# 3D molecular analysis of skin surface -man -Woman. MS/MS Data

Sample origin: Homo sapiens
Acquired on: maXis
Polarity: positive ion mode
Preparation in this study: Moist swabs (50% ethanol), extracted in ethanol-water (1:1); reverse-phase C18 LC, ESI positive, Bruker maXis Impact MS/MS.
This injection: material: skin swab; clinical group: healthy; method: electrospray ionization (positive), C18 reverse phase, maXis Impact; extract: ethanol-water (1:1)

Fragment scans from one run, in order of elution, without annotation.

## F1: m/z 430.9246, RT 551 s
strong (>30%): 226.9529
medium (5-30%): 93.1270 158.9609 227.9513 228.9579 294.9262 297.0970 312.3148 362.9379 371.2670 391.2265 397.2325 428.2332 429.1727 429.2386 429.2993 429.3090 429.3453

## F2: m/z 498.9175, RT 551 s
strong (>30%): 158.9719 226.9509 362.9236 430.9164
medium (5-30%): 100.9312 101.0572 248.7935 294.9388 333.1190 347.1312 351.1435 364.9301 428.9418 432.9173 463.2725 465.7259 496.3000 497.2659

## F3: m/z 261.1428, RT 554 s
strong (>30%): 147.8193 251.8757 259.0725 259.1116
medium (5-30%): 147.8774

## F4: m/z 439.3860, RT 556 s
strong (>30%): 437.2329
medium (5-30%): 158.9628 215.0649 226.9506 227.2061 239.7700 270.9824 271.1364 306.8936 309.8326 315.2895 328.2941 348.1175 350.0249 371.1449 406.2182 437.2987

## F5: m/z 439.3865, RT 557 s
strong (>30%): 437.2280
medium (5-30%): 92.1021 216.9248 226.9479 237.9765 258.2635 269.9543 270.9787 304.9752 311.1577 325.1570 325.9541 369.2896 373.2392 395.0367 419.1787 420.3734 437.8669

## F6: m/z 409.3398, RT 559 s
strong (>30%): 135.0007 177.0727 199.0265 202.9850 224.1896 242.2666 270.9742 339.1570 349.1731 368.9807 378.3517 392.2855 407.1964 407.3143
medium (5-30%): 294.9326 319.3097

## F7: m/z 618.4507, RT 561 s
strong (>30%): 200.9575 233.0118 244.9975 324.8820 331.6897 377.2114 417.9102 430.9051 430.9282 433.2477 435.1760 486.9249 548.4797 549.4558 583.2807 592.7052 616.2437 616.3326

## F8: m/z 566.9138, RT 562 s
strong (>30%): 226.9513 362.9243 430.9124 564.5023 564.6245
medium (5-30%): 243.9455 298.0273 311.2641 346.1604 431.8636 437.2539 488.5375 498.8885 530.3109 564.4685 565.2239 565.2810 565.4118

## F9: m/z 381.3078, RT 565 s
strong (>30%): 161.0222 200.0612 208.7759 243.9485 245.0099 271.1302 338.3515 378.3443 381.3039
medium (5-30%): 242.9177 312.1740 313.1065 317.8643 337.8429 379.1925
weak (<5%): 280.1500

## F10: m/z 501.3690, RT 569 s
strong (>30%): 226.9527 362.9249 430.9120
medium (5-30%): 76.0938 122.0989 158.9659 223.9457 294.9332 298.0342 299.9991 362.6661 363.4098 435.2421 437.2392 468.7974 498.8403 499.1693 499.2093

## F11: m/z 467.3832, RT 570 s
strong (>30%): 130.9986 135.0057 218.9174 226.9560 230.2072 265.9629 275.0572 333.9514 355.6855 371.0102 378.3446 397.2366 398.0660 400.9698 419.2414 464.1875 465.2314 465.3138

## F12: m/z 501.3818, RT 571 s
strong (>30%): 158.9641 226.9515 294.9349 362.9277 363.9359 430.9133 498.3228 498.4335 499.3626
medium (5-30%): 135.0080 162.9371 231.1019 257.9639 265.9742 299.0177 334.1297 402.0106 499.2716
